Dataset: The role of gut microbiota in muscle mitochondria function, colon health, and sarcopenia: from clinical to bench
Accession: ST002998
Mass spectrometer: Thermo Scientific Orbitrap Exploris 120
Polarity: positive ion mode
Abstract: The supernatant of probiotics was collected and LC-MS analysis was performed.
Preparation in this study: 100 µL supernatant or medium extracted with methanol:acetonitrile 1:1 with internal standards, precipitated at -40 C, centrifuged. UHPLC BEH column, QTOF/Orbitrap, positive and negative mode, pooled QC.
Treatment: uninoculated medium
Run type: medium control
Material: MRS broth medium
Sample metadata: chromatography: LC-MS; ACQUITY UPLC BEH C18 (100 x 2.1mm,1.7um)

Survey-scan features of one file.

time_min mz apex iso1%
0.83 673.3 3.8e6 -
0.83 592.7 3.5e6 -
0.83 591.7 3.5e6 -
0.83 757.4 2.7e6 35
0.83 72.6 2.2e6 -
0.83 252.1 2.1e6 -
0.83 951.1 2.1e6 -
0.83 771.5 1.5e6 -
0.83 749.4 1.5e6 -
0.83 710.5 1.3e6 -
0.83 597.4 9.5e5 -
0.84 369.2 7.9e6 -
0.84 866.1 4.6e6 -
0.84 260.1 1.6e6 -
0.84 943.6 8.8e5 -
0.84 287.1 8.0e5 -
0.85 657.4 5.9e6 -
0.85 301.1 4.1e6 -
0.85 81.9 2.9e6 -
0.85 950.6 1.5e6 -
0.85 583.0 1.3e6 -
0.85 230.1 1.2e6 -
0.85 625.1 9.9e5 -
0.86 924.1 4.5e6 -
0.86 560.3 4.5e6 -
0.86 807.5 3.8e6 -
0.86 701.4 3.7e6 -
0.86 851.5 2.8e6 -
0.86 140.1 1.8e6 -
0.86 886.0 1.7e6 -
0.86 104.1 1.4e6 -
0.86 930.6 1.3e6 -
0.86 91.8 1.2e6 -
0.87 606.7 3.2e6 -
0.87 717.4 3.2e6 -
0.87 629.7 2.4e6 -
0.87 209.1 2.0e6 -
0.87 713.4 1.4e6 -
0.87 120.0 6.9e5 -
0.88 349.2 4.2e6 -
0.88 799.5 3.6e6 -
0.88 359.7 2.7e6 -
0.88 622.4 2.7e6 -
0.88 801.4 2.1e6 -
0.88 895.1 1.9e6 -
0.88 597.7 1.7e6 -
0.88 340.2 1.7e6 -
0.88 70.1 1.5e6 -
0.88 583.4 1.4e6 -
0.88 625.4 9.5e5 -
0.88 297.1 9.3e5 -
0.89 900.6 7.1e6 -
0.89 901.1 6.0e6 -
0.89 77.4 5.5e6 -
0.89 607.1 5.1e6 23
0.89 86.7 4.7e6 -
0.89 621.7 4.4e6 30
0.89 226.1 3.9e6 -
0.89 808.5 3.7e6 49
0.89 606.4 3.4e6 -
0.89 146.1 2.5e6 -
0.89 615.1 2.3e6 -
0.89 77.5 1.6e6 -
0.89 757.5 9.8e5 -
0.89 126.1 7.8e5 -
0.91 847.5 4.2e6 -
0.91 259.1 3.7e6 -
0.91 848.0 3.6e6 -
0.91 836.0 3.2e6 -
0.91 592.1 2.8e6 -
0.91 960.6 2.0e6 -
0.91 86.8 1.6e6 -
0.91 295.1 1.3e6 -
0.91 777.0 1.2e6 -
0.91 355.2 1.1e6 -
0.92 631.8 3.5e6 -
0.92 358.2 1.7e6 -
0.92 925.1 1.0e6 -
0.93 587.4 1.2e6 -
0.93 903.1 1.0e6 -
0.93 802.4 6.6e5 -
0.94 267.1 3.3e6 -
0.94 227.1 1.1e6 -
0.94 94.3 8.8e5 -
0.95 211.1 6.7e6 -
0.95 282.1 3.7e6 -
0.95 228.1 3.0e6 -
0.95 277.1 1.6e6 -
0.95 755.0 1.3e6 -
0.96 644.8 2.9e6 -
0.96 82.3 1.9e6 -
0.96 598.1 1.7e6 -
0.96 626.7 9.4e5 -
0.97 413.2 5.3e6 -
0.97 607.4 3.8e6 -
0.97 626.4 1.3e6 -
0.97 769.5 1.1e6 -
0.97 214.1 1.0e6 -
0.97 82.3 7.4e5 -
0.98 371.2 5.5e6 -
